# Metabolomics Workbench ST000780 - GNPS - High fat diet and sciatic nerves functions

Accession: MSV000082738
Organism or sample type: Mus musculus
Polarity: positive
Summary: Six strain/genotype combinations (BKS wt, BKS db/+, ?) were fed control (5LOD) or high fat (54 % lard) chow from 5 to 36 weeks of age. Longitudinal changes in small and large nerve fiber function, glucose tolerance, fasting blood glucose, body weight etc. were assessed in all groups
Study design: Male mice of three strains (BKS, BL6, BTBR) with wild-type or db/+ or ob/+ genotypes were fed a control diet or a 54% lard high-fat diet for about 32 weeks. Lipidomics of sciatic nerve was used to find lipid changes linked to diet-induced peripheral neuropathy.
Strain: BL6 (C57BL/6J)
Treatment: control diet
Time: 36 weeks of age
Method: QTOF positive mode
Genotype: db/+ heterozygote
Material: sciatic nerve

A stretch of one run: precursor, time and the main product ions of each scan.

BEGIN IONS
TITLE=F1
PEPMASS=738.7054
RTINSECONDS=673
83.084 1
100.113 47
264.260 4
369.361 11
370.359 8
467.411 12
521.456 9
691.544 7
703.571 4
703.612 11
721.482 18
721.579 11
738.705 100
END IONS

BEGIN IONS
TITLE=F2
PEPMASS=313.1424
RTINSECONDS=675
91.055 80
105.027 8
121.028 6
149.024 100
165.125 4
195.033 5
205.086 28
205.108 4
226.989 5
268.975 6
269.035 14
295.084 18
296.186 5
313.146 28
END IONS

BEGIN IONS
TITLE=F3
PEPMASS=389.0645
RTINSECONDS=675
116.968 27
134.978 5
152.989 2
195.036 100
329.006 2
371.054 21
389.066 7
END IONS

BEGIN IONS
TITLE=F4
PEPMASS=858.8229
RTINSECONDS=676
184.073 15
369.360 2
370.356 2
517.491 2
531.510 2
559.544 31
561.557 52
563.570 3
585.555 2
587.576 13
738.576 4
798.613 2
841.799 10
858.822 100
END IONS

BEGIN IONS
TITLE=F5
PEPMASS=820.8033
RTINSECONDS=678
505.497 10
521.453 6
521.530 9
547.473 10
547.545 34
549.486 16
549.557 44
561.555 14
563.579 7
575.502 6
575.574 11
577.593 5
762.593 5
820.808 100
END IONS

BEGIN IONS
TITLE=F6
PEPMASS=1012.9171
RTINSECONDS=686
195.036 3
573.485 1
599.501 1
601.516 11
627.536 1
629.545 2
657.578 1
685.611 2
687.625 2
713.641 16
715.656 16
741.671 2
995.892 6
1012.922 100
END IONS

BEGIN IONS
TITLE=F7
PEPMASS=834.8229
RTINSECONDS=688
491.484 3
505.499 5
519.512 6
533.528 6
535.544 30
561.559 42
563.572 50
575.576 4
577.582 3
589.586 4
591.607 6
747.490 2
817.804 4
834.823 100
END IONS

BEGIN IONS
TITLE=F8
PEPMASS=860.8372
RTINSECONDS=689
293.286 1
517.493 2
519.512 2
531.513 2
533.526 22
561.559 34
563.574 9
575.574 3
587.575 6
589.590 74
603.605 1
675.629 6
843.815 3
860.840 100
END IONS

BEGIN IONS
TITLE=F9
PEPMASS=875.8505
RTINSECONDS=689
575.500 23
575.572 9
576.507 50
576.576 22
577.517 8
578.524 18
601.519 9
602.522 25
603.536 9
604.535 18
604.613 8
689.648 8
690.647 100
875.857 50
END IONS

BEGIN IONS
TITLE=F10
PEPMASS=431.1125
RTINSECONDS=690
116.969 16
134.978 3
195.036 69
237.083 100
431.111 9
END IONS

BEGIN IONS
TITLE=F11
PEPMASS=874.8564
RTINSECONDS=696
184.073 6
533.528 11
547.542 11
575.501 36
575.574 28
577.516 13
589.589 9
601.515 15
603.532 10
603.604 56
689.641 70
857.759 3
857.826 4
874.847 100
END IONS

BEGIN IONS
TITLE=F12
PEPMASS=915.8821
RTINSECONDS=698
59.063 15
184.073 1
588.573 1
602.519 1
616.601 3
618.560 1
721.574 1
816.662 1
898.754 1
898.865 1
912.835 1
912.911 1
912.950 1
915.873 100
END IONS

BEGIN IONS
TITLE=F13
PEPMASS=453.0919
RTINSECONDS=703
217.018 35
259.065 100
392.978 1
453.092 31
END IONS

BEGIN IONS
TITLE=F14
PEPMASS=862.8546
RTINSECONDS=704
519.513 5
533.527 26
535.542 5
547.543 6
561.561 4
563.574 19
575.575 4
577.591 4
589.590 20
591.605 81
603.605 3
605.619 2
845.829 3
862.855 100
END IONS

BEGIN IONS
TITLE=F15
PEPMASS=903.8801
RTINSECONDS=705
59.063 6
184.074 1
591.577 1
602.518 2
603.534 18
604.536 39
604.604 1
605.547 1
606.553 1
718.686 1
845.682 3
886.789 2
901.010 1
903.875 100
END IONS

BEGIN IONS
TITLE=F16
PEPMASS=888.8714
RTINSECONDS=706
533.526 10
545.525 2
547.544 4
559.544 3
561.559 14
575.571 2
589.589 39
591.607 3
603.603 4
615.604 1
617.620 51
703.655 3
871.844 4
888.870 100
END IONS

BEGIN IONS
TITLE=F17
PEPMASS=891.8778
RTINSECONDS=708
59.063 13
535.543 1
590.592 3
591.594 4
592.599 5
617.621 2
618.628 3
619.626 5
620.628 6
697.456 1
804.567 4
809.635 2
853.579 1
891.877 100
END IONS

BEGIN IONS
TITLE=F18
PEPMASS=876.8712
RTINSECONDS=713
533.527 17
547.543 12
549.560 4
561.559 12
577.517 10
577.588 35
589.591 8
591.603 9
603.532 15
603.605 10
605.620 58
617.622 3
691.647 6
876.866 100
END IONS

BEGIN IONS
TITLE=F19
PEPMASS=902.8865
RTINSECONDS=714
547.545 4
559.543 3
561.558 8
575.575 7
589.589 3
601.517 3
603.534 55
603.604 34
605.547 3
617.621 6
631.636 20
844.683 3
885.861 6
902.880 100
END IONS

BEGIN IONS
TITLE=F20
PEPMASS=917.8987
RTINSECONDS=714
59.063 10
576.588 1
618.615 2
620.588 1
776.575 1
830.564 1
835.665 2
859.671 1
859.702 1
917.894 100
END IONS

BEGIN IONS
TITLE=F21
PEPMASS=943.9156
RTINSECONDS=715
59.063 13
809.635 1
844.666 1
856.583 1
884.423 1
940.918 2
943.906 100
END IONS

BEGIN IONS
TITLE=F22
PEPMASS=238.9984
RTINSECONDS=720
59.052 3
80.949 3
88.938 4
105.035 13
116.969 45
117.971 14
118.976 4
152.891 3
163.075 21
180.978 5
195.037 4
196.039 15
197.041 38
239.000 100
END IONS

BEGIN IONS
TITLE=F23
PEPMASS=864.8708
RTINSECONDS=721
313.309 1
327.326 1
507.509 3
521.527 9
535.543 29
549.558 13
563.573 8
577.590 21
591.604 65
605.621 17
619.638 4
782.557 2
847.843 2
864.871 100
END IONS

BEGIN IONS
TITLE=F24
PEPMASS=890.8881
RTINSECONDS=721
533.527 5
535.542 3
547.543 10
561.557 22
563.573 4
575.575 6
589.588 3
591.605 48
603.605 6
605.619 6
617.620 13
619.635 27
873.858 3
890.885 100
END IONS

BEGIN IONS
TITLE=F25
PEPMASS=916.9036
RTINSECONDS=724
533.527 2
559.542 2
561.558 13
573.559 3
575.576 6
587.573 2
589.590 8
603.607 2
617.620 45
619.636 1
631.634 4
645.652 19
899.875 4
916.900 100
END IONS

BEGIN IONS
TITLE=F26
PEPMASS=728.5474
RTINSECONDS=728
264.269 1
292.298 1
308.295 1
337.275 1
339.288 42
390.276 17
462.297 3
464.309 2
587.540 11
669.433 1
710.536 2
710.590 3
711.515 1
728.554 100
END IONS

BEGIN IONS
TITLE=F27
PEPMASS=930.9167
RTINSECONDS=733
561.559 5
575.575 10
587.574 6
589.591 7
603.532 3
603.608 6
617.618 3
631.564 4
631.637 34
645.650 4
659.668 8
872.709 17
913.894 5
930.914 100
END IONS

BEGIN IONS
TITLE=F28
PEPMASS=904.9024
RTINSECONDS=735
533.528 3
547.543 6
561.558 24
575.574 13
589.591 5
604.538 4
605.542 6
605.621 51
617.622 5
619.637 5
631.637 5
633.651 19
887.872 3
904.901 100
END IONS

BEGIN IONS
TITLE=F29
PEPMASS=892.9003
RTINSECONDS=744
521.525 3
535.544 14
549.559 26
563.574 24
577.590 7
591.608 5
605.622 22
619.637 36
633.650 7
827.655 2
833.595 2
857.713 2
875.881 2
892.900 100
END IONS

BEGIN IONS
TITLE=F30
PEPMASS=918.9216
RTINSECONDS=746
547.544 4
561.559 14
563.576 3
575.572 24
589.591 13
603.606 3
619.637 37
631.638 3
633.654 3
645.653 5
647.668 10
831.583 4
901.895 3
918.918 100
END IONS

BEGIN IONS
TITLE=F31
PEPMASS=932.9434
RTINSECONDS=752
561.558 30
575.575 59
577.590 15
589.589 100
603.602 36
605.622 11
617.624 13
619.633 8
633.651 81
645.651 15
647.666 9
659.668 15
874.711 12
915.907 12
END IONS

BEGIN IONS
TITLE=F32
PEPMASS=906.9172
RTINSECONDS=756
521.529 2
535.543 8
549.560 21
563.575 39
577.591 17
591.606 6
605.538 2
605.622 5
606.551 1
607.559 1
619.637 18
633.653 20
647.668 4
906.917 100
END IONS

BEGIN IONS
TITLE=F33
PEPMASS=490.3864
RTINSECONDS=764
83.087 7
100.113 87
116.968 8
195.036 41
196.039 19
237.083 57
238.086 55
254.088 4
295.136 6
296.140 14
432.114 12
455.337 12
473.294 6
490.388 100
END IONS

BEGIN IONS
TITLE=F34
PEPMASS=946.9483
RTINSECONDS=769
561.558 7
563.573 2
575.573 14
589.590 19
591.606 4
603.605 17
617.621 9
619.637 3
631.637 2
647.666 18
673.684 3
675.699 2
929.923 4
946.945 100
END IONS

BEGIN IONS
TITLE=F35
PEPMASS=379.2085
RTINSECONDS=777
149.024 11
184.986 10
195.037 10
214.953 12
217.018 100
238.997 5
258.961 14
258.995 4
275.070 9
279.093 12
280.095 37
300.886 16
318.976 15
379.207 19
END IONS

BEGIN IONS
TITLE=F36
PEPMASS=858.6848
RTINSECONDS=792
184.073 13
195.038 2
673.610 3
762.505 1
763.507 2
771.534 1
773.519 1
773.538 1
775.547 1
793.562 1
798.515 1
841.555 1
855.844 2
858.693 100
END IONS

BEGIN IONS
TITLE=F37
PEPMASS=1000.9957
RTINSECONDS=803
533.531 4
561.555 6
575.567 6
589.590 8
603.603 4
629.627 6
643.636 10
645.654 4
657.649 13
671.663 10
701.713 8
729.740 4
983.964 7
1000.994 100
END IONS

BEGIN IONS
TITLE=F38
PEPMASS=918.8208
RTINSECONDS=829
59.063 5
463.218 5
549.324 3
823.477 3
831.582 95
833.638 5
836.652 8
858.536 2
883.559 2
918.825 100
END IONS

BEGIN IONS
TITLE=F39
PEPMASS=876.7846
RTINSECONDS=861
575.499 3
576.505 3
577.516 53
578.522 1
579.526 2
602.525 1
603.532 31
604.536 1
605.539 3
689.640 5
690.647 9
691.647 51
859.766 3
876.796 100
END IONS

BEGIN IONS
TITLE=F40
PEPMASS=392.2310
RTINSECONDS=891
113.060 23
149.023 100
150.027 54
167.034 13
168.037 7
195.035 5
263.017 13
271.939 35
280.163 7
286.897 8
314.924 8
331.957 10
347.996 8
392.228 34
END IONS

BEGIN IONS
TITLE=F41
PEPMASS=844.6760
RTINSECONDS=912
184.073 12
659.593 11
844.672 100
END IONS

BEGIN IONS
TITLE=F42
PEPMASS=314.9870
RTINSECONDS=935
98.978 9
128.954 8
159.033 8
194.913 8
194.963 11
227.024 15
232.939 6
232.992 15
254.984 7
255.012 7
255.049 14
256.967 23
271.013 6
314.986 100
END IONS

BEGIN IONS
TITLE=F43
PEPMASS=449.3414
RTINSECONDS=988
59.063 89
116.968 5
195.036 28
196.039 5
197.042 6
238.997 8
253.089 4
255.095 5
272.974 8
344.956 7
361.033 13
368.341 5
386.345 4
449.339 100
END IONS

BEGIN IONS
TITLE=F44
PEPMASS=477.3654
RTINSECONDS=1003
59.063 57
195.036 41
217.018 20
223.026 14
269.035 13
283.222 14
314.991 12
345.092 21
356.931 24
372.942 22
416.979 19
417.049 48
460.274 19
477.368 100
END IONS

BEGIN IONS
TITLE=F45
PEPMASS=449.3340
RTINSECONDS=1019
59.063 100
116.970 7
195.035 39
196.038 7
238.998 13
254.989 8
255.096 8
272.979 11
293.005 7
361.034 11
368.339 8
388.940 9
388.987 9
449.335 97
END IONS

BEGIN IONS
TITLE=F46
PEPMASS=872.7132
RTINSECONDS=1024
184.073 11
575.499 1
687.626 12
872.705 100
END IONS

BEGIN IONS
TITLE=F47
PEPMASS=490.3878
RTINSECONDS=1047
100.113 64
116.968 8
195.036 51
196.039 22
237.083 69
238.085 66
257.039 7
295.136 6
296.141 9
342.012 8
395.230 8
432.115 9
455.346 9
490.388 100
END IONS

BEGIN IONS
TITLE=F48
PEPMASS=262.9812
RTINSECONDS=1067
82.998 15
101.009 25
101.950 7
104.993 70
143.020 22
143.055 31
161.067 4
162.004 4
180.980 11
195.035 5
203.076 18
203.114 15
220.971 4
262.982 100
END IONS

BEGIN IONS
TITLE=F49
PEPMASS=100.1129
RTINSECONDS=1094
53.041 4
55.057 100
83.087 79
100.114 59
END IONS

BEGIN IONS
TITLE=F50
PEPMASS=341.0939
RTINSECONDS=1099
98.975 5
152.060 5
158.913 3
158.997 11
165.073 6
214.958 4
220.941 17
221.014 3
243.121 3
258.939 6
260.959 4
296.960 6
314.908 3
341.097 100
END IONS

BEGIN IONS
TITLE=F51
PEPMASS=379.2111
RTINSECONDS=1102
154.933 12
172.944 6
196.943 14
214.954 100
216.950 7
232.962 6
256.964 29
257.000 15
257.966 6
258.962 41
275.013 8
280.096 5
298.953 7
318.998 9
END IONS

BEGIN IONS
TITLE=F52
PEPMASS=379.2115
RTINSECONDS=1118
149.024 6
154.932 10
172.942 8
196.944 13
214.954 100
216.949 5
232.963 6
256.964 28
257.000 15
257.967 6
258.963 38
275.011 6
318.962 5
319.002 9
END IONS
